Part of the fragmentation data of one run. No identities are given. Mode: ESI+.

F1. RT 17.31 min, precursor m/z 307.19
243.053  4
247.086  9
249.177  3
250.897  3
261.142  17
265.035  4
271.199  15
275.068  3
279.082  4
289.066  100
290.104  5

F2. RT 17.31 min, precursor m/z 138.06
67.961  10
94.941  6
95.893  100
96.875  42
109.126  4
110.076  27
120.012  31

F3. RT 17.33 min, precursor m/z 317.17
160.994  3
175.043  4
205.017  4
215.160  3
225.237  3
229.240  4
239.129  5
243.197  5
253.040  6
255.093  4
257.035  11
271.100  34
273.207  5
275.195  5
281.093  11
289.147  7
299.080  100

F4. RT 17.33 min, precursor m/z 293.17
177.047  3
193.117  6
215.059  4
219.141  14
220.125  5
229.102  7
233.140  6
235.038  5
237.103  5
247.071  18
249.160  5
250.906  5
257.081  14
261.067  8
265.155  6
275.077  100
276.158  4

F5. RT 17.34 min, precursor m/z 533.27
223.250  3
315.244  6
359.184  6
405.245  13
417.146  9
432.033  3
443.347  3
451.320  10
453.047  6
468.945  5
469.952  4
471.174  5
472.929  5
473.443  3
476.002  3
479.333  4
487.170  12
488.271  5
489.226  10
497.125  19
514.140  7
515.059  100
516.133  14
527.849  3

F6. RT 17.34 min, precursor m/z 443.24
299.313  3
315.096  3
343.018  4
379.164  6
381.171  4
383.253  6
397.134  21
397.858  9
399.230  6
407.204  25
408.213  3
411.309  4
415.175  4
424.196  10
425.115  100
426.056  14

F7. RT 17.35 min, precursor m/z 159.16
101.983  100
102.938  81
116.043  5
117.105  7
131.081  4
141.057  5

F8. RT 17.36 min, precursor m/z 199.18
69.003  5
70.005  7
80.978  8
81.887  8
83.022  8
83.882  10
93.059  7
94.050  7
95.037  7
96.111  5
98.057  6
98.974  7
100.072  6
112.015  7
113.956  10
115.097  3
118.967  6
120.975  9
122.143  8
129.029  8
136.110  5
139.109  10
140.014  6
142.022  6
143.120  15
152.971  8
155.005  4
157.140  37
158.072  7
163.038  19
166.857  4
171.056  10
177.881  5
180.914  100
182.041  10
184.131  14

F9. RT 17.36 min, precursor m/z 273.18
157.095  3
158.995  5
160.935  9
171.121  5
173.181  5
175.156  4
185.127  7
195.090  4
197.055  6
199.173  5
211.082  5
213.196  9
215.106  4
227.144  22
229.045  3
231.071  8
237.133  27
245.124  12
255.098  100
255.930  3

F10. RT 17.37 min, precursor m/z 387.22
299.128  3
323.107  4
325.168  3
327.111  3
341.144  10
341.982  3
344.088  5
345.081  4
351.236  11
357.060  3
359.213  4
369.157  100
370.081  4

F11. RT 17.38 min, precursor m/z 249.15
179.009  4
189.108  11
191.087  3
193.023  5
203.077  18
207.051  6
213.130  9
221.128  10
231.091  100

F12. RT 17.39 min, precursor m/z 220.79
95.066  3
133.104  5
134.963  4
136.170  3
142.994  7
147.092  10
148.058  3
151.174  3
159.079  7
161.100  12
163.075  11
164.109  5
164.930  7
174.017  9
175.029  14
176.112  7
177.002  13
178.044  15
179.099  19
184.824  3
190.963  5
192.049  23
193.094  25
202.070  55
203.039  100
204.176  14
205.181  6
206.031  8

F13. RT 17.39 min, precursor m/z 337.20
180.000  3
235.085  6
239.074  4
273.185  6
277.214  5
283.029  4
291.104  17
293.054  5
301.111  24
305.103  3
309.224  3
319.114  100
320.103  10

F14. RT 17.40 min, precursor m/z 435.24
307.212  7
319.196  4
347.325  3
348.278  3
353.179  5
357.253  7
359.120  3
361.104  11
371.112  9
373.078  7
374.010  3
375.116  10
377.161  3
380.966  7
389.205  14
390.204  5
391.159  9
392.134  4
399.195  30
403.248  4
407.328  5
416.255  5
417.114  100
418.060  15

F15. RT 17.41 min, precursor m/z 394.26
156.005  3
241.237  3
245.164  4
248.098  5
262.238  4
266.024  6
268.208  3
278.007  4
282.187  10
308.290  4
314.211  3
321.221  4
330.236  10
331.156  25
336.358  4
348.069  14
348.955  34
350.250  4
351.066  4
352.104  3
352.958  3
357.760  14
359.036  21
362.338  4
366.118  4
367.191  4
376.156  100
377.120  68

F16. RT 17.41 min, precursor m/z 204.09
122.038  6
125.951  51
137.977  10
144.111  3
158.099  5
159.838  3
162.186  8
168.002  29
176.052  5
185.963  100
187.114  6
204.094  20

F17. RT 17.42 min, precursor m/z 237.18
163.092  4
177.193  9
179.144  3
191.041  11
193.156  4
195.157  7
201.131  4
209.091  8
219.035  100

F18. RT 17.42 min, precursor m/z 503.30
297.130  3
375.310  7
399.382  5
439.222  6
441.151  5
443.310  6
449.093  7
457.168  21
458.045  3
459.182  9
467.098  27
485.125  100
486.175  9

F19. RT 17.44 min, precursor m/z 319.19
203.148  8
217.160  4
223.150  4
243.163  3
245.092  8
259.132  7
265.128  3
273.132  16
275.169  4
283.136  20
291.127  7
301.109  100

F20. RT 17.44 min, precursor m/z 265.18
201.146  3
205.074  26
219.049  15
221.151  3
229.056  9
233.209  4
237.251  5
247.066  100

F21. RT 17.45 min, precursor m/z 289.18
189.209  6
214.979  6
224.955  5
229.087  13
231.075  7
243.130  20
245.195  4
247.248  6
253.200  11
261.102  12
271.071  100
272.020  5

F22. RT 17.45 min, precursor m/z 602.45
334.768  5
431.262  3
445.163  4
457.112  7
470.914  4
474.329  3
474.947  7
487.746  4
492.858  6
501.346  4
523.203  5
532.114  3
538.376  3
539.218  4
540.048  9
541.300  7
542.727  3
549.018  5
552.208  3
556.142  9
557.197  7
558.327  10
559.230  8
565.973  8
567.042  13
570.111  4
570.946  4
572.313  5
575.164  7
584.207  100
585.144  89
593.903  4

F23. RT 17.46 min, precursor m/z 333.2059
241.212  3
255.217  3
269.187  5
271.112  4
273.220  7
287.089  13
289.181  5
291.063  4
297.200  16
305.135  6
315.093  100
316.179  4

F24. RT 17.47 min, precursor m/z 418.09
272.173  12
273.205  12
354.268  4
371.312  3
372.187  4
373.179  3
374.420  3
381.215  3
382.182  5
383.155  4
399.261  22
399.969  100
401.146  6

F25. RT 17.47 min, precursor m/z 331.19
203.159  4
213.138  4
229.012  3
233.110  6
243.118  4
267.267  5
269.260  4
271.105  9
275.081  5
285.178  24
287.053  7
289.092  6
295.131  14
299.161  4
301.162  4
303.097  12
313.123  100
314.141  4

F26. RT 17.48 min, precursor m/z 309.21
179.043  7
215.017  4
245.118  8
249.036  7
263.126  23
265.199  5
267.134  4
273.143  15
276.956  5
281.204  10
290.250  5
291.076  100
292.069  9

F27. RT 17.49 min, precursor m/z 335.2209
207.223  3
221.177  3
229.270  4
233.068  3
261.004  3
271.198  4
275.221  5
277.110  4
289.254  10
291.188  3
293.240  3
299.034  19
303.075  3
317.117  100
318.052  5

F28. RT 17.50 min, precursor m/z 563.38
263.088  6
331.225  6
389.389  5
399.143  5
429.330  4
435.265  4
476.362  4
485.077  3
489.131  3
490.391  4
491.473  5
503.054  7
505.192  7
506.390  4
509.108  5
517.170  13
518.185  3
519.162  8
520.338  6
527.107  30
528.156  13
532.190  4
533.203  3
545.222  100
546.019  19

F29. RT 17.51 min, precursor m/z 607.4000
355.974  3
368.823  4
425.126  5
447.241  4
473.550  5
479.189  6
480.285  7
515.325  4
542.885  7
545.269  4
546.200  4
547.189  4
549.391  13
553.131  6
561.085  6
562.208  8
563.330  7
571.138  23
572.162  12
575.116  5
576.061  3
579.166  3
589.111  100
590.250  11
597.662  4

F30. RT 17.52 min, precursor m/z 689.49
363.320  4
385.063  4
421.167  4
433.971  10
463.203  4
493.057  5
497.582  6
515.023  4
517.237  10
521.137  4
527.241  13
543.244  6
545.182  4
561.072  13
562.131  18
569.413  3
571.349  4
579.258  5
592.416  4
607.878  5
625.217  4
627.400  6
635.786  7
636.343  4
642.904  5
644.274  14
645.141  9
646.058  8
653.226  24
653.830  23
654.395  12
657.330  3
661.877  5
662.396  5
671.039  100
671.840  55

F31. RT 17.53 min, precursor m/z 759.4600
269.299  8
307.338  6
320.301  10
391.135  6
423.240  10
437.319  16
462.333  11
469.185  9
515.300  6
545.429  6
549.104  7
574.535  10
577.554  18
609.757  7
614.578  6
618.526  8
637.304  10
644.507  25
645.011  5
659.513  52
662.348  29
669.284  7
671.478  9
679.235  12
687.372  7
697.135  10
705.493  7
706.150  7
709.317  7
713.491  6
715.209  18
722.884  28
723.690  7
731.110  12
741.099  100
742.249  27

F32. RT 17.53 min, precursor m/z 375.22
247.162  5
277.179  3
311.217  4
313.220  5
315.059  9
321.106  4
328.308  4
329.156  19
330.198  13
331.105  4
338.134  4
339.226  16
343.257  4
345.002  4
347.308  4
356.166  12
357.154  100
358.012  8

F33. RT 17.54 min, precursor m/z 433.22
305.134  6
316.891  6
352.983  3
369.198  9
373.105  5
379.171  7
387.063  14
388.142  12
389.191  7
391.224  5
396.432  4
397.232  11
401.213  5
403.127  4
405.055  5
414.307  11
415.171  100
416.120  11

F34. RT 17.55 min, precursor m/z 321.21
221.042  4
229.184  4
242.994  6
257.186  7
259.230  5
261.159  6
263.141  4
275.137  15
277.139  3
285.154  22
289.104  3
293.249  5
303.154  100

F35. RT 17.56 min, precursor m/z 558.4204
413.130  4
415.022  5
464.965  4
479.169  3
485.400  4
495.186  4
497.361  6
498.873  4
513.135  6
514.200  4
515.150  11
522.729  5
523.268  14
524.123  5
531.172  6
541.133  100
542.131  40

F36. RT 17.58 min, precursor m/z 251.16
177.199  3
179.205  3
187.133  3
189.168  5
191.084  7
193.138  4
195.092  4
205.089  16
207.053  8
208.977  5
215.075  22
233.129  100
234.098  4

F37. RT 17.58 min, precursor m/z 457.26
293.017  3
329.221  3
341.133  3
375.250  6
393.308  5
395.249  6
396.996  6
399.372  4
403.155  4
411.164  14
412.209  6
413.243  10
421.171  12
425.213  4
427.324  5
429.326  5
430.278  4
438.186  6
439.119  100
440.065  19
457.262  6

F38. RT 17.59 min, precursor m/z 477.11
331.073  4
349.200  5
357.235  4
395.069  5
413.158  10
414.242  3
415.107  4
416.206  5
417.110  9
422.319  5
423.249  4
430.112  7
431.228  21
432.166  13
433.187  3
440.199  11
441.184  35
458.248  43
459.016  100
460.033  9

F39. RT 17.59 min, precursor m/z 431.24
275.240  3
289.236  3
317.295  3
353.213  5
357.020  4
367.113  10
369.375  5
371.181  7
373.231  3
383.307  5
385.183  14
386.055  5
387.204  7
395.064  31
398.968  3
413.084  100
414.077  5

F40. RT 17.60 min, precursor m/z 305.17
175.135  3
205.105  4
231.115  3
241.138  4
245.139  10
247.267  6
259.085  24
261.140  7
269.009  11
273.115  4
277.080  6
286.270  5
287.122  100
290.153  3

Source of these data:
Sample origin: Spheciospongia vesparium
Mass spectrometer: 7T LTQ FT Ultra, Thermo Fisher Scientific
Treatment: inhalant reef water
Setting: near-shore hard bottom reef
Method: reverse phase LC, positive ESI, FT-ICR
Material: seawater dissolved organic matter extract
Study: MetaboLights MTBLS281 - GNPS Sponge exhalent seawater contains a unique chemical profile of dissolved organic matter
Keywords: Coral reef sea water
Repository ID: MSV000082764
